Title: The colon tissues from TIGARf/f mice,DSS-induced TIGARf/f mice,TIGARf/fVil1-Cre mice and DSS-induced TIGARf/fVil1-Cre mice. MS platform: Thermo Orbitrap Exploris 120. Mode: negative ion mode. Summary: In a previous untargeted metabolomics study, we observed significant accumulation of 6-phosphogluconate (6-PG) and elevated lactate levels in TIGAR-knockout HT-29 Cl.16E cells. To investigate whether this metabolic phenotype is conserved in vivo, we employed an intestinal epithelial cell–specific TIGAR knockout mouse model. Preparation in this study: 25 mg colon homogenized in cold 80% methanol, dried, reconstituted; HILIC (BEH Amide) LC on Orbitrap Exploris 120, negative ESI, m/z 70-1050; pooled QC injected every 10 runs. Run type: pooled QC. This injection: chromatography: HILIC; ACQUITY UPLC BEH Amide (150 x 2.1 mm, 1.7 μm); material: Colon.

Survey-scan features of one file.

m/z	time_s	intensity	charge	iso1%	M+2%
1032.613	152	7.3e4	1	52	-
852.569	152	7.0e4	-	-	-
443.304	152	6.8e4	-	-	-
399.979	152	6.7e4	-	-	-
963.559	152	6.6e4	-	-	-
538.998	152	6.5e4	-	-	-
945.567	152	6.2e4	-	-	-
486.978	152	6.1e4	-	-	-
738.508	152	5.4e4	-	-	-
474.967	152	5.4e4	-	-	-
986.610	152	5.3e4	1	63	-
475.966	152	5.1e4	-	-	-
627.020	152	4.9e4	-	-	-
440.943	152	4.9e4	-	-	-
435.946	152	4.5e4	-	-	-
478.987	152	4.4e4	-	-	-
933.602	152	3.8e4	-	-	-
562.988	152	3.6e4	-	-	-
488.975	152	3.5e4	-	-	-
533.918	152	3.5e4	-	-	-
415.272	152	3.4e4	-	-	-
402.999	152	3.3e4	-	-	-
511.932	152	3.3e4	-	-	-
400.977	152	3.2e4	-	-	-
533.060	152	3.2e4	-	-	-
551.032	152	3.1e4	-	-	-
485.002	152	3.0e4	-	-	-
400.998	152	2.9e4	-	-	-
567.006	152	2.8e4	-	-	-
496.958	152	2.8e4	-	-	-
538.911	152	2.7e4	-	-	-
434.926	152	2.7e4	-	-	-
880.566	152	2.6e4	-	-	-
829.615	152	2.6e4	-	-	-
860.544	152	2.6e4	-	-	-
419.238	152	2.4e4	-	-	-
411.885	152	2.4e4	-	-	-
497.957	152	2.4e4	-	-	-
431.194	152	2.2e4	-	-	-
418.928	152	2.0e4	-	-	-
1017.538	153	2.4e5	1	95	-
391.285	153	1.3e5	-	-	-
1024.522	153	9.1e4	-	-	-
1022.519	153	6.5e4	-	-	-
983.593	153	5.8e4	1	92	44
929.577	153	4.1e4	-	-	-
560.989	153	4.1e4	-	-	-
997.558	153	3.7e4	-	-	-
411.935	153	3.5e4	-	-	-
476.964	153	3.4e4	-	-	-
413.221	153	3.3e4	-	-	-
404.975	153	2.8e4	-	-	-
410.887	153	2.2e4	-	-	-
410.937	153	2.2e4	-	-	-
685.099	153	2.2e4	-	-	-
522.945	153	2.2e4	-	-	-
527.117	153	2.2e4	-	-	-
447.033	153	2.0e4	-	-	-
396.983	153	2.0e4	-	-	-
420.275	153	1.0e5	1	27	-
1003.559	153	5.4e4	-	-	-
856.596	153	5.0e4	-	-	-
1006.533	153	4.1e4	-	-	-
405.891	153	3.3e4	-	-	-
932.555	153	2.4e4	-	-	-
487.268	154	1.5e5	-	-	-
781.444	154	7.8e4	-	-	-
936.535	154	5.8e4	1	50	-
569.270	154	4.1e4	-	-	-
982.535	154	3.2e4	-	-	-
563.254	154	2.8e4	-	-	-
764.427	154	2.6e4	-	-	-
399.962	154	2.6e4	-	-	-
451.354	154	2.0e4	-	-	-
580.267	154	1.9e4	-	-	-
767.539	154	3.9e4	-	-	-
994.491	154	3.5e4	-	-	-
884.594	154	2.7e4	-	-	-
491.290	154	2.1e4	-	-	-
901.503	155	8.3e4	-	-	-
1025.533	155	6.2e4	1	93	59
941.523	155	6.2e4	1	41	-
926.508	155	3.3e4	-	-	-
557.970	155	3.1e4	-	-	-
884.536	155	2.9e4	-	-	-
993.488	155	2.6e4	-	-	-
503.241	155	2.0e4	-	-	-
898.533	156	1.6e5	-	-	-
814.516	156	1.2e5	-	-	-
982.593	156	8.0e4	-	-	-
802.596	156	7.4e4	-	-	-
448.270	156	6.7e4	1	46	-
928.576	156	6.3e4	-	-	-
924.543	156	5.8e4	-	-	-
1015.518	156	5.6e4	-	-	-
809.541	156	5.4e4	-	-	-
556.268	156	5.0e4	-	-	-
1005.525	156	4.4e4	-	-	-
988.499	156	3.8e4	-	-	-
1009.511	156	3.6e4	-	-	-
